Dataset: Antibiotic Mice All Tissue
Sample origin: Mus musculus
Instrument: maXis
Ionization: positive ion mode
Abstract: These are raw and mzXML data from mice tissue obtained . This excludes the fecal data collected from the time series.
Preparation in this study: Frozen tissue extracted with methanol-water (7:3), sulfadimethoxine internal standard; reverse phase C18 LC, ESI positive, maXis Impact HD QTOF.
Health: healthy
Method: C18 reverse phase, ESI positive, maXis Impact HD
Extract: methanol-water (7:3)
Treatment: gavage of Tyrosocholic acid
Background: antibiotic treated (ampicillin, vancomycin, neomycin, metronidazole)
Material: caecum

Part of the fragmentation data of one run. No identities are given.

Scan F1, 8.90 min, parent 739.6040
mass/charge | intensity
603.5596 | 50
458.2461 | 43
433.0655 | 41
383.3001 | 83
382.2965 | 217
382.2550 | 53
381.2949 | 1000
381.2386 | 57
307.2798 | 60
306.2751 | 144
259.1570 | 41
185.0766 | 128
184.0718 | 333
161.1127 | 50
104.1058 | 41

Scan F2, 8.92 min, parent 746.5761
mass/charge | intensity
605.5560 | 101
604.5577 | 43
603.5681 | 65
603.5244 | 141
361.2738 | 76
263.2422 | 62
185.0735 | 49
184.0717 | 1000
127.1593 | 45
109.1067 | 42

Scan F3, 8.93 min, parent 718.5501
mass/charge | intensity
578.5287 | 43
577.5210 | 110
575.4675 | 49
549.3790 | 44
307.2881 | 88
306.2927 | 110
249.1709 | 50
211.2102 | 51
184.1156 | 58
184.0717 | 1000
148.9171 | 47
133.0963 | 51
98.0611 | 56

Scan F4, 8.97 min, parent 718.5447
mass/charge | intensity
645.2340 | 54
577.5236 | 188
490.2962 | 62
320.2348 | 53
307.2860 | 73
306.2755 | 182
298.2998 | 74
221.2244 | 61
204.0889 | 63
185.0716 | 95
184.0718 | 1000
168.0613 | 82
157.0842 | 53

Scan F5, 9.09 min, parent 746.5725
mass/charge | intensity
744.5612 | 56
606.5630 | 73
605.5448 | 108
604.5511 | 52
604.5188 | 68
603.5331 | 182
575.4535 | 47
361.2798 | 51
341.2981 | 67
339.2932 | 47
308.2860 | 45
263.2278 | 41
184.0725 | 1000
184.0361 | 57
137.1363 | 69
111.1163 | 43
95.0910 | 48

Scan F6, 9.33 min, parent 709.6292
mass/charge | intensity
677.4146 | 42
412.2752 | 46
368.3209 | 229
367.3175 | 1000
366.2819 | 66
365.3018 | 308
207.0950 | 46
185.0707 | 45
184.0731 | 142
147.0480 | 40
133.1057 | 47
124.9921 | 45
119.0869 | 50
103.0787 | 43
83.0512 | 49

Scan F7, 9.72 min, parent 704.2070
mass/charge | intensity
431.0835 | 49
430.0935 | 91
429.0897 | 140
415.0432 | 48
375.0709 | 67
371.1106 | 151
362.2613 | 48
361.0302 | 77
360.0294 | 110
359.0293 | 210
357.0661 | 144
356.0698 | 303
355.0699 | 628
342.0128 | 72
340.2834 | 64
339.2873 | 107
339.2177 | 48
301.0515 | 64
300.0561 | 110
299.3082 | 52
299.0565 | 365
297.0837 | 79
287.0090 | 109
285.0121 | 50
282.0537 | 108
281.0525 | 117
280.2711 | 62
266.9969 | 57
227.1659 | 48
225.0554 | 100
224.0700 | 109
223.0619 | 337
185.0851 | 54
184.0730 | 1000
167.0511 | 53
123.1163 | 63

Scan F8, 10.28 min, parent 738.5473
mass/charge | intensity
738.5507 | 1000
622.5529 | 26
599.4954 | 60
433.2282 | 33
306.2762 | 48
259.1402 | 26
184.0737 | 155
164.0026 | 27
146.9914 | 25

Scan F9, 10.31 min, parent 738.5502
mass/charge | intensity
738.5477 | 1000
484.3263 | 24
359.0316 | 18
313.2724 | 19
306.2726 | 26
305.1774 | 20
299.0765 | 17
221.2249 | 19
203.1816 | 21
187.1262 | 19
184.0703 | 29
132.0957 | 19
77.0361 | 17

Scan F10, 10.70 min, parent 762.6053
mass/charge | intensity
760.5781 | 61
760.4947 | 59
759.5823 | 61
759.5545 | 63
706.6347 | 77
704.4437 | 65
703.4510 | 87
625.5193 | 69
602.5572 | 58
601.5556 | 221
600.5512 | 558
596.4690 | 62
595.4748 | 201
594.5049 | 146
593.4546 | 87
583.5444 | 233
582.5477 | 704
564.5359 | 101
458.2310 | 58
457.2291 | 110
316.2363 | 85
310.3171 | 56
301.2911 | 62
300.2888 | 204
283.2850 | 156
282.2762 | 491
277.1503 | 70
265.2485 | 95
264.2672 | 270
252.2614 | 56
205.1403 | 73
186.0784 | 66
185.0761 | 181
184.0719 | 1000
177.1215 | 73
133.0842 | 56

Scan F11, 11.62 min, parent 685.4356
mass/charge | intensity
685.4362 | 1000
387.0663 | 17
275.1239 | 18
219.0834 | 19
206.9026 | 19
196.8650 | 20
134.0225 | 24

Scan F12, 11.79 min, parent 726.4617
mass/charge | intensity
687.4390 | 103
686.4362 | 567
685.4349 | 1000
